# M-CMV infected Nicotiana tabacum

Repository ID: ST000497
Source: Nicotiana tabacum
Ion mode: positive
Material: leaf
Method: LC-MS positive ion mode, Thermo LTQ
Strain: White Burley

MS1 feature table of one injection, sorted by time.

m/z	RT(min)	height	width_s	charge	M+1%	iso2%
282.9	0.02	4.6e4	2	-	-	-
282.0	0.02	3.5e4	2	-	-	-
296.7	0.02	3.2e4	2	-	-	-
303.5	0.20	1.9e4	4	-	-	-
295.2	0.43	1.9e4	25	-	-	-
346.6	0.52	1.9e4	5	-	-	-
643.6	0.52	1.5e4	2	-	-	-
401.9	0.53	3.9e4	3	-	-	-
232.2	0.53	3.7e4	2	-	-	-
249.9	0.53	3.5e4	5	-	-	-
629.0	0.53	2.3e4	4	-	-	-
469.6	0.53	1.9e4	3	-	-	-
527.1	0.53	1.9e4	5	-	-	-
427.1	0.53	1.8e4	2	-	-	-
546.8	0.53	1.8e4	1	-	-	-
494.8	0.53	1.6e4	2	-	-	-
843.1	0.53	1.6e4	3	-	-	-
773.8	0.53	1.5e4	3	-	-	-
238.9	0.53	1.4e4	2	-	-	-
465.9	0.53	1.4e4	2	-	-	-
286.9	0.53	3.2e4	6	-	-	-
553.0	0.53	2.8e4	6	-	-	-
263.8	0.53	2.7e4	2	-	-	-
432.2	0.53	2.3e4	4	-	-	-
408.8	0.53	2.3e4	2	-	-	-
700.1	0.53	2.2e4	4	-	-	-
360.8	0.53	2.2e4	4	-	-	-
424.9	0.53	2.1e4	3	-	-	-
503.6	0.53	2.1e4	4	-	-	-
332.3	0.53	2.0e4	4	-	-	-
672.9	0.53	1.9e4	9	-	-	-
810.3	0.53	1.8e4	5	-	-	-
479.7	0.53	1.8e4	3	1	45	-
668.7	0.53	1.8e4	6	-	-	-
498.1	0.53	1.8e4	4	-	-	-
581.3	0.53	1.6e4	5	-	-	-
681.2	0.53	1.6e4	3	-	-	-
653.8	0.53	1.6e4	3	-	-	-
678.3	0.53	1.5e4	3	-	-	-
395.2	0.53	1.4e4	5	-	-	-
